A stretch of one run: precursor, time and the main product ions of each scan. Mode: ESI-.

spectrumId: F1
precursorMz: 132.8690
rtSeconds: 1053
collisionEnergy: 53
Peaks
mz[50.620] = 7 / mz[55.309] = 8 / mz[63.225] = 7 / mz[65.737] = 10
mz[76.902] = 9 / mz[95.375] = 9 / mz[132.869] = 100
//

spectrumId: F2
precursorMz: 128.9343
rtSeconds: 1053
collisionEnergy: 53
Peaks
mz[52.587] = 57 / mz[72.721] = 60 / mz[84.944] = 100 / mz[89.957] = 87
mz[108.174] = 75 / mz[125.000] = 69 / mz[126.761] = 70
//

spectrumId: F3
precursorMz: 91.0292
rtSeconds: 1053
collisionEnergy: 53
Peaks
mz[52.204] = 30 / mz[63.277] = 28 / mz[66.637] = 28 / mz[67.188] = 28
mz[91.029] = 100
//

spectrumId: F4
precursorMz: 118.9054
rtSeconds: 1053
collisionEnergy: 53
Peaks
mz[56.326] = 82 / mz[70.729] = 84 / mz[79.422] = 100 / mz[89.949] = 93
mz[104.003] = 90
//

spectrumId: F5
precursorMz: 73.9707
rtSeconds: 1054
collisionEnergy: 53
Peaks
mz[57.433] = 83 / mz[59.196] = 100
//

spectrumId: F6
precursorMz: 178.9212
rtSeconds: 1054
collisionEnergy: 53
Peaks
mz[59.014] = 100 / mz[87.049] = 76 / mz[95.986] = 80 / mz[117.887] = 82
mz[135.150] = 88 / mz[163.133] = 91
//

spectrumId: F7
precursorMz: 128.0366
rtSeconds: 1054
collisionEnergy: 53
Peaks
mz[56.991] = 70 / mz[70.102] = 91 / mz[78.096] = 74 / mz[113.848] = 81
mz[128.037] = 100
//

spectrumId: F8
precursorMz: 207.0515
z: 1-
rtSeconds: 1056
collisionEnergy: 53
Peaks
mz[85.793] = 72 / mz[114.532] = 68 / mz[116.485] = 100 / mz[202.215] = 90
//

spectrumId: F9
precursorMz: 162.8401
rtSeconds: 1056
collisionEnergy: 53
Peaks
mz[57.132] = 32 / mz[57.380] = 27 / mz[57.834] = 30 / mz[69.860] = 33
mz[77.357] = 31 / mz[84.673] = 33 / mz[85.677] = 36 / mz[162.840] = 100
//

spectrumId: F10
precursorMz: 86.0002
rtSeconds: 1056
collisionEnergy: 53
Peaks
mz[59.643] = 40 / mz[61.303] = 40 / mz[64.517] = 44 / mz[86.000] = 100
//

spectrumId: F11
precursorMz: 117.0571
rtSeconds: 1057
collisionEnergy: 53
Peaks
mz[71.050] = 51 / mz[73.030] = 65 / mz[99.927] = 100
//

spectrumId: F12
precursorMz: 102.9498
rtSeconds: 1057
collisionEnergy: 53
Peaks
mz[57.034] = 74 / mz[59.014] = 100 / mz[73.030] = 89
//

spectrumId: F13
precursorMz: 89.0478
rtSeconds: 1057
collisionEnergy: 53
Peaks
mz[71.014] = 100 / mz[87.009] = 60
//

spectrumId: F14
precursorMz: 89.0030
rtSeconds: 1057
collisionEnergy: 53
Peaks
mz[71.014] = 100 / mz[72.993] = 17 / mz[87.009] = 59
//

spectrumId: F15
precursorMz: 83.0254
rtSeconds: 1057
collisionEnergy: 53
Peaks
mz[55.714] = 33 / mz[59.057] = 32 / mz[83.026] = 100
//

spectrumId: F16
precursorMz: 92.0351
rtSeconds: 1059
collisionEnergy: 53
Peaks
mz[61.035] = 11 / mz[61.858] = 8 / mz[75.135] = 8 / mz[92.035] = 100
//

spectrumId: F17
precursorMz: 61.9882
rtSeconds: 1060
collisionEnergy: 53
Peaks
mz[61.988] = 100
//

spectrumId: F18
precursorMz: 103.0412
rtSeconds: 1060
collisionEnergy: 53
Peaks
mz[50.991] = 25 / mz[57.034] = 68 / mz[59.014] = 99 / mz[103.041] = 100
//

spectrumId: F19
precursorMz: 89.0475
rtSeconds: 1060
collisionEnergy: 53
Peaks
mz[71.014] = 100 / mz[87.009] = 59
//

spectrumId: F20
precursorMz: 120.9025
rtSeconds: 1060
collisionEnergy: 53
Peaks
mz[73.707] = 100 / mz[86.341] = 80 / mz[104.944] = 88
//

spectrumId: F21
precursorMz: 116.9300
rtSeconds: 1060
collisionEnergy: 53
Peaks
mz[53.915] = 29 / mz[73.030] = 68 / mz[99.927] = 100 / mz[116.930] = 98
//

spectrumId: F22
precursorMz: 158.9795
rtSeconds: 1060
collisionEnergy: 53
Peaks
mz[52.719] = 64 / mz[63.005] = 73 / mz[99.442] = 89 / mz[100.476] = 79
mz[105.304] = 90 / mz[129.765] = 78 / mz[130.984] = 100
//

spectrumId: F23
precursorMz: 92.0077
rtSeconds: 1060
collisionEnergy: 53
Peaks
mz[53.956] = 84 / mz[54.065] = 81 / mz[61.913] = 91 / mz[67.949] = 93
mz[68.066] = 85 / mz[69.884] = 81 / mz[77.002] = 82 / mz[84.930] = 90
mz[87.908] = 93 / mz[92.009] = 100
//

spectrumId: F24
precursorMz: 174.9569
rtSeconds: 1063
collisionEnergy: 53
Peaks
mz[90.972] = 33 / mz[97.962] = 22 / mz[118.968] = 97 / mz[146.963] = 100
//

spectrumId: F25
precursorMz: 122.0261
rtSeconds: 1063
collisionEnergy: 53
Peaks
mz[61.988] = 75 / mz[63.890] = 41 / mz[66.035] = 47 / mz[91.975] = 64
mz[94.031] = 100
//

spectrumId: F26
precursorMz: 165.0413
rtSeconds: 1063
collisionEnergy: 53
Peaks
mz[63.648] = 87 / mz[71.399] = 90 / mz[77.124] = 85 / mz[130.528] = 91
mz[147.998] = 100
//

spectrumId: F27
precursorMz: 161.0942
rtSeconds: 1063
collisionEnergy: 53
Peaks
mz[59.014] = 87 / mz[73.030] = 93 / mz[83.041] = 47 / mz[161.094] = 100
//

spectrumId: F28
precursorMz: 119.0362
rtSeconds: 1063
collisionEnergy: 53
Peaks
mz[50.484] = 80 / mz[51.122] = 82 / mz[66.485] = 100 / mz[76.850] = 98
mz[79.411] = 96
//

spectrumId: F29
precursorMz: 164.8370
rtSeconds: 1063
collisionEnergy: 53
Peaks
mz[119.918] = 99 / mz[125.003] = 100 / mz[128.131] = 93 / mz[131.136] = 99
//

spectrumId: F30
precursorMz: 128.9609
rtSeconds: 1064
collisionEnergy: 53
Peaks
mz[51.212] = 37 / mz[51.348] = 34 / mz[55.131] = 33 / mz[56.244] = 34
mz[67.806] = 40 / mz[71.292] = 46 / mz[73.023] = 41 / mz[84.944] = 100
mz[104.607] = 40 / mz[108.145] = 38
//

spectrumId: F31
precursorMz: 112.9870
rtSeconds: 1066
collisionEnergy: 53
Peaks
mz[60.834] = 13 / mz[68.996] = 100 / mz[72.919] = 13 / mz[82.209] = 13
mz[105.036] = 13 / mz[107.152] = 13
//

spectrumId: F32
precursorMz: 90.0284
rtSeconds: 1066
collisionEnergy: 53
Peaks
mz[57.765] = 5 / mz[69.190] = 6 / mz[72.774] = 5 / mz[74.873] = 5
mz[82.542] = 7 / mz[84.394] = 5 / mz[86.992] = 5 / mz[90.029] = 100
//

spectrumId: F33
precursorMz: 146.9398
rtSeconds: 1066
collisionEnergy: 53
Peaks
mz[61.988] = 100 / mz[89.025] = 7 / mz[140.986] = 4
//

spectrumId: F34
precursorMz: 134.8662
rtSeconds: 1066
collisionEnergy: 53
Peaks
mz[55.631] = 10 / mz[61.741] = 11 / mz[64.826] = 10 / mz[70.854] = 10
mz[79.630] = 12 / mz[87.518] = 11 / mz[89.025] = 21 / mz[100.399] = 13
mz[134.867] = 100
//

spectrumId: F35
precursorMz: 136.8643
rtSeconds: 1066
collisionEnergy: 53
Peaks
mz[74.702] = 18 / mz[77.172] = 18 / mz[93.035] = 100 / mz[114.980] = 20
mz[136.864] = 46
//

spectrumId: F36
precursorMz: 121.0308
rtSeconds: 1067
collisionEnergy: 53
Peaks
mz[67.004] = 21 / mz[91.976] = 26 / mz[117.154] = 27 / mz[117.904] = 24
mz[121.031] = 100
//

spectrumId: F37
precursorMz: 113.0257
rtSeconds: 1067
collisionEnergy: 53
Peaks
mz[50.969] = 10 / mz[65.031] = 11 / mz[67.076] = 14 / mz[68.996] = 100
mz[85.030] = 14 / mz[87.104] = 13 / mz[99.109] = 13
//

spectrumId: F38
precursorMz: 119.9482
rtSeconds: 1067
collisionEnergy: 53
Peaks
mz[50.412] = 13 / mz[52.370] = 16 / mz[55.034] = 14 / mz[61.988] = 100
mz[72.121] = 15 / mz[90.631] = 17
//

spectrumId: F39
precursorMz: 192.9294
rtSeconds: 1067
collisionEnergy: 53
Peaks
mz[55.544] = 94 / mz[99.135] = 90 / mz[141.933] = 100 / mz[173.812] = 89
//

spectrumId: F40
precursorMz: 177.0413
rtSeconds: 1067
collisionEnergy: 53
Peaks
mz[57.555] = 86 / mz[73.401] = 97 / mz[82.317] = 98 / mz[82.618] = 77
mz[84.827] = 93 / mz[114.631] = 100 / mz[123.876] = 99 / mz[127.007] = 85
//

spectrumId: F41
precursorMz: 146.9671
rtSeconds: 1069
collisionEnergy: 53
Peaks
mz[61.988] = 100 / mz[87.926] = 5 / mz[89.025] = 5 / mz[91.978] = 4
mz[105.959] = 4
//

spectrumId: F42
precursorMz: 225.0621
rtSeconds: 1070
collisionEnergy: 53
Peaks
mz[58.033] = 76 / mz[99.352] = 77 / mz[111.364] = 76 / mz[200.241] = 100
//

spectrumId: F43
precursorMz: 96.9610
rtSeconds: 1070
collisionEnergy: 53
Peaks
mz[56.996] = 6 / mz[78.960] = 37 / mz[79.958] = 38 / mz[96.961] = 100
//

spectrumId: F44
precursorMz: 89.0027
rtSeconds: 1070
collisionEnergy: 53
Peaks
mz[71.014] = 100 / mz[72.993] = 16 / mz[87.009] = 62
//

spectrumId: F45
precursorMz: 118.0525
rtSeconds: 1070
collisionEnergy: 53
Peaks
mz[54.038] = 73 / mz[58.058] = 74 / mz[72.009] = 100 / mz[74.025] = 94
mz[118.052] = 100
//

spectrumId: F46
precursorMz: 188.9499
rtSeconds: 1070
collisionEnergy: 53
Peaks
mz[50.110] = 86 / mz[59.847] = 67 / mz[65.750] = 71 / mz[96.735] = 77
mz[110.813] = 85 / mz[127.352] = 85 / mz[145.730] = 100
//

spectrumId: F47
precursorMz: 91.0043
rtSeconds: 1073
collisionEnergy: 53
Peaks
mz[62.606] = 86 / mz[63.717] = 80 / mz[64.027] = 99 / mz[85.596] = 100
//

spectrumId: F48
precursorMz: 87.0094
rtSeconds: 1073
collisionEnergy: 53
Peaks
mz[60.847] = 16 / mz[61.267] = 15 / mz[69.088] = 17 / mz[87.009] = 100
//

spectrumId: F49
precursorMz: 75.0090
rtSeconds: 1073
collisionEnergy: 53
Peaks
mz[55.358] = 7 / mz[56.808] = 10 / mz[63.736] = 8 / mz[75.009] = 100
//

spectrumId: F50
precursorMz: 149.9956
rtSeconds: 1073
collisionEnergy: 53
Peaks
mz[66.966] = 95 / mz[70.413] = 100 / mz[85.726] = 90
//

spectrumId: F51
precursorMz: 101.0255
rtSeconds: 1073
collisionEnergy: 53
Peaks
mz[51.880] = 61 / mz[54.570] = 69 / mz[59.014] = 100 / mz[61.104] = 79
mz[66.546] = 70 / mz[73.030] = 86 / mz[73.237] = 82 / mz[88.190] = 79
//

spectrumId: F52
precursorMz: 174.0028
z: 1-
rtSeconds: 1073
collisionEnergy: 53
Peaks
mz[56.832] = 4 / mz[57.739] = 4 / mz[61.988] = 100 / mz[62.467] = 4
mz[68.619] = 4 / mz[76.446] = 4 / mz[101.981] = 6 / mz[145.681] = 6
//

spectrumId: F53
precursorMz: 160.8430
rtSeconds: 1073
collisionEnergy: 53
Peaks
mz[59.014] = 60 / mz[73.030] = 68 / mz[105.965] = 36 / mz[160.843] = 100
//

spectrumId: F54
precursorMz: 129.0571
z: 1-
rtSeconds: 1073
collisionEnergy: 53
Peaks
mz[54.458] = 61 / mz[61.779] = 66 / mz[85.066] = 100 / mz[88.304] = 62
mz[92.779] = 69
//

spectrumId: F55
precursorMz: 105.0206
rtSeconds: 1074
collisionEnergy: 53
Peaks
mz[58.447] = 85 / mz[59.131] = 79 / mz[60.979] = 81 / mz[61.693] = 79
mz[66.927] = 79 / mz[81.594] = 97 / mz[95.212] = 100
//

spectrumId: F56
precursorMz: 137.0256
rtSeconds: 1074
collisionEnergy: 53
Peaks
mz[57.066] = 12 / mz[66.937] = 16 / mz[82.099] = 13 / mz[93.035] = 100
//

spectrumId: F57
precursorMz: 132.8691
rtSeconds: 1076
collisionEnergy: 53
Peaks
mz[50.937] = 11 / mz[60.028] = 14 / mz[106.857] = 14 / mz[111.865] = 14
mz[132.869] = 100
//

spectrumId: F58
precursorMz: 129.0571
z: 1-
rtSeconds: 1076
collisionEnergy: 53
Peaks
mz[51.443] = 80 / mz[55.162] = 77 / mz[55.804] = 68 / mz[62.151] = 79
mz[63.055] = 69 / mz[84.944] = 100 / mz[94.214] = 76 / mz[129.058] = 99
//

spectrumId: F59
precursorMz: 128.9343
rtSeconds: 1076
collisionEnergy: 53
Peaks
mz[51.934] = 42 / mz[63.952] = 53 / mz[65.627] = 43 / mz[72.857] = 49
mz[83.626] = 61 / mz[84.943] = 100
//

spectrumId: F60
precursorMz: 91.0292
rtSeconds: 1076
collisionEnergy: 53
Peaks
mz[53.760] = 39 / mz[54.954] = 32 / mz[64.683] = 37 / mz[65.827] = 33
mz[66.803] = 31 / mz[67.583] = 30 / mz[73.836] = 37 / mz[75.416] = 36
mz[91.029] = 100
//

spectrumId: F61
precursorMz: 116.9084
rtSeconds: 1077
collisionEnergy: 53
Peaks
mz[73.030] = 64 / mz[91.020] = 34 / mz[99.927] = 100
//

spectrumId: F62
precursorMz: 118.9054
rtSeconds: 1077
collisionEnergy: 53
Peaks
mz[73.638] = 80 / mz[81.718] = 80 / mz[88.893] = 94 / mz[102.862] = 96
mz[103.182] = 100 / mz[104.193] = 82
//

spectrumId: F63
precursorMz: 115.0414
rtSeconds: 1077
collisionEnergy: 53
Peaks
mz[55.122] = 76 / mz[58.650] = 87 / mz[88.358] = 100
//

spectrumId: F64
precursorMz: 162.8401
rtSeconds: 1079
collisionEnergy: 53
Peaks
mz[65.092] = 34 / mz[82.559] = 37 / mz[139.198] = 37 / mz[160.072] = 36
mz[162.840] = 100
//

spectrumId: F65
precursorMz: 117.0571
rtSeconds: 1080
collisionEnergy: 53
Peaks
mz[53.032] = 20 / mz[71.050] = 44 / mz[99.927] = 100 / mz[117.058] = 30
//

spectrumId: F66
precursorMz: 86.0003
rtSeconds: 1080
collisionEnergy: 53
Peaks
mz[61.108] = 42 / mz[86.000] = 100
//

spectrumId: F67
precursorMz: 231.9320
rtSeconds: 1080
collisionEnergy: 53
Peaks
mz[51.274] = 75 / mz[83.548] = 74 / mz[102.985] = 97 / mz[120.854] = 96
mz[196.564] = 100
//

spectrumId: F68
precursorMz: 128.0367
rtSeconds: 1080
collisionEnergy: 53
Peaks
mz[52.840] = 85 / mz[58.956] = 86 / mz[67.664] = 94 / mz[91.624] = 77
mz[117.530] = 83 / mz[123.286] = 83 / mz[128.037] = 100
//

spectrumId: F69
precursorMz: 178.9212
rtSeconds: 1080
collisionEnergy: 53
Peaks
mz[57.976] = 96 / mz[60.703] = 100 / mz[66.999] = 84 / mz[75.142] = 86
mz[93.769] = 97 / mz[101.111] = 90 / mz[106.188] = 84 / mz[154.436] = 90
mz[158.713] = 88 / mz[170.670] = 92
//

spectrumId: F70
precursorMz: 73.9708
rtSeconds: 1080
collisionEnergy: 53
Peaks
mz[64.281] = 100
//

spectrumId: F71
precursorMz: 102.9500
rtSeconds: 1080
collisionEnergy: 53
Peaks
mz[57.034] = 72 / mz[59.014] = 100 / mz[73.030] = 43
//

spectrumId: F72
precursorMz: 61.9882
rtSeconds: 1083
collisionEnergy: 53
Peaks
mz[61.988] = 100
//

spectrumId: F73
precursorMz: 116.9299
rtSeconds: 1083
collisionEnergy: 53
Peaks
mz[71.050] = 41 / mz[99.927] = 100 / mz[116.930] = 78
//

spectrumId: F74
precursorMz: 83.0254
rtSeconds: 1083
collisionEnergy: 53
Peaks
mz[73.093] = 55 / mz[73.910] = 64 / mz[83.026] = 100
//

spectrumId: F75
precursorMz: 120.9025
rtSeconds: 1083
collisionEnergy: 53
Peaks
mz[56.365] = 92 / mz[59.445] = 93 / mz[61.466] = 84 / mz[63.697] = 77
mz[70.708] = 82 / mz[97.896] = 100
//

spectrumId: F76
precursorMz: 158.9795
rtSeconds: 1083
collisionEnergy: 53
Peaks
mz[70.881] = 53 / mz[95.130] = 63 / mz[102.990] = 100 / mz[130.985] = 74
//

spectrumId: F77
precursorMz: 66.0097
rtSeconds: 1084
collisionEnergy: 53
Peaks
mz[52.342] = 8 / mz[52.664] = 9 / mz[53.132] = 8 / mz[63.967] = 8
mz[66.010] = 100
//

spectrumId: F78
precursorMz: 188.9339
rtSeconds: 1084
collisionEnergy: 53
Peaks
mz[55.295] = 72 / mz[91.974] = 85 / mz[103.532] = 100 / mz[126.321] = 90
mz[169.087] = 84
//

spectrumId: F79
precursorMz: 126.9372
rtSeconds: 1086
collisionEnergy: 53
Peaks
mz[57.550] = 33 / mz[67.314] = 34 / mz[70.631] = 34 / mz[82.947] = 100
mz[96.204] = 44 / mz[96.504] = 36 / mz[103.084] = 37 / mz[112.056] = 37
//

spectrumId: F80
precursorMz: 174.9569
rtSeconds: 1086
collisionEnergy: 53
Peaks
mz[61.988] = 43 / mz[90.972] = 77 / mz[118.968] = 100 / mz[146.963] = 58
//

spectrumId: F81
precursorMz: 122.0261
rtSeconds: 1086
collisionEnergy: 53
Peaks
mz[61.988] = 41 / mz[66.035] = 58 / mz[91.975] = 100 / mz[94.031] = 75
mz[122.026] = 68
//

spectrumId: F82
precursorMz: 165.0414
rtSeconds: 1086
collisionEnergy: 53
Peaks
mz[52.468] = 94 / mz[59.267] = 86 / mz[60.943] = 85 / mz[66.542] = 79
mz[70.951] = 93 / mz[76.672] = 97 / mz[82.643] = 100 / mz[95.332] = 85
//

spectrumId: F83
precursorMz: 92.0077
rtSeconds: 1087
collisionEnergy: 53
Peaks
mz[72.622] = 100 / mz[79.923] = 90 / mz[87.240] = 99
//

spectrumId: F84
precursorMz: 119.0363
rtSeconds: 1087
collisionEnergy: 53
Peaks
mz[64.294] = 92 / mz[68.638] = 90 / mz[72.378] = 96 / mz[110.272] = 100
//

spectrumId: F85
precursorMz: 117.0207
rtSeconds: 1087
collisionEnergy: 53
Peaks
mz[68.085] = 37 / mz[71.050] = 63 / mz[73.030] = 55 / mz[99.927] = 100
//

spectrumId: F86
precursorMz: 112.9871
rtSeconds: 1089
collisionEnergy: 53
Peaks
mz[52.408] = 12 / mz[59.276] = 12 / mz[65.701] = 13 / mz[68.996] = 100
mz[83.347] = 13 / mz[89.468] = 12
//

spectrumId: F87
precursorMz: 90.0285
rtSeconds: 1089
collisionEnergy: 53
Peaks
mz[50.952] = 5 / mz[54.778] = 5 / mz[90.029] = 100
//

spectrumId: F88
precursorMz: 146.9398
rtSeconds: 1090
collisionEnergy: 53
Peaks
mz[61.988] = 100 / mz[87.926] = 4 / mz[89.025] = 6 / mz[119.846] = 3
//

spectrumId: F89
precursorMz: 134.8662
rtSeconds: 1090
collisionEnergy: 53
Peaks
mz[51.201] = 9 / mz[60.971] = 9 / mz[73.846] = 14 / mz[89.025] = 12
mz[89.365] = 11 / mz[134.867] = 100
//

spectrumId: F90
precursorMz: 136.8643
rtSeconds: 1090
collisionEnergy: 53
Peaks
mz[65.039] = 13 / mz[93.036] = 100 / mz[136.864] = 37
//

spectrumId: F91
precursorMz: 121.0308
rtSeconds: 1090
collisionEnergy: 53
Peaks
mz[57.021] = 14 / mz[87.918] = 17 / mz[108.022] = 18 / mz[121.031] = 100
//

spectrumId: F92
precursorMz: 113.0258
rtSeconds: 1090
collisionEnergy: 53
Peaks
mz[67.040] = 16 / mz[68.996] = 100 / mz[85.030] = 15 / mz[113.026] = 17
//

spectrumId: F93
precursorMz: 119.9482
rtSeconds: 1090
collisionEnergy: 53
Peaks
mz[51.416] = 15 / mz[56.230] = 16 / mz[61.988] = 100 / mz[68.780] = 18
mz[91.972] = 20 / mz[94.669] = 17 / mz[96.048] = 17 / mz[108.601] = 18
mz[114.303] = 21
//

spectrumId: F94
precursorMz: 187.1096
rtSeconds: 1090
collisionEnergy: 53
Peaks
mz[67.286] = 40 / mz[73.789] = 42 / mz[78.785] = 44 / mz[79.138] = 42
mz[90.036] = 41 / mz[94.746] = 49 / mz[115.022] = 100 / mz[131.813] = 49
//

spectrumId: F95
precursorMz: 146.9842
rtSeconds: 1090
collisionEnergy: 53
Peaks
mz[58.968] = 4 / mz[61.988] = 100 / mz[89.025] = 5 / mz[104.040] = 5
mz[130.933] = 5 / mz[136.868] = 4
//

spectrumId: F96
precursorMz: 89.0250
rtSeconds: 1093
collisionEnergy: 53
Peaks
mz[71.014] = 3 / mz[87.010] = 2 / mz[89.025] = 100
//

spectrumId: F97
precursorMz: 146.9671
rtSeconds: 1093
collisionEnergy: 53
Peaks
mz[52.387] = 3 / mz[61.988] = 100 / mz[87.586] = 4 / mz[87.926] = 6
mz[89.025] = 8 / mz[105.581] = 5 / mz[108.397] = 4
//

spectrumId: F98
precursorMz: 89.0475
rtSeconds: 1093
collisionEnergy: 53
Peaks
mz[71.014] = 100 / mz[72.993] = 16 / mz[87.009] = 75
//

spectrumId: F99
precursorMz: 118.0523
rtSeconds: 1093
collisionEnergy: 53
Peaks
mz[59.978] = 76 / mz[64.983] = 81 / mz[72.009] = 100 / mz[106.898] = 83
//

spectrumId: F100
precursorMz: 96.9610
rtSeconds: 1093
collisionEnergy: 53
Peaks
mz[52.343] = 7 / mz[70.223] = 7 / mz[73.142] = 8 / mz[78.959] = 40
mz[79.820] = 8 / mz[79.958] = 24 / mz[96.961] = 100
//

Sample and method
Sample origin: Rattus norvegicus
Acquired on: Thermo Q Exactive Orbitrap
Preparation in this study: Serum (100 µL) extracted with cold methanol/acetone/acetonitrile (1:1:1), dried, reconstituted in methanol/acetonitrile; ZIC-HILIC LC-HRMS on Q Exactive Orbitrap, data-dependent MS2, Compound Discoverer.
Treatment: vehicle (saline)
Health: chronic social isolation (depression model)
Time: 3 weeks treatment
Material: serum
This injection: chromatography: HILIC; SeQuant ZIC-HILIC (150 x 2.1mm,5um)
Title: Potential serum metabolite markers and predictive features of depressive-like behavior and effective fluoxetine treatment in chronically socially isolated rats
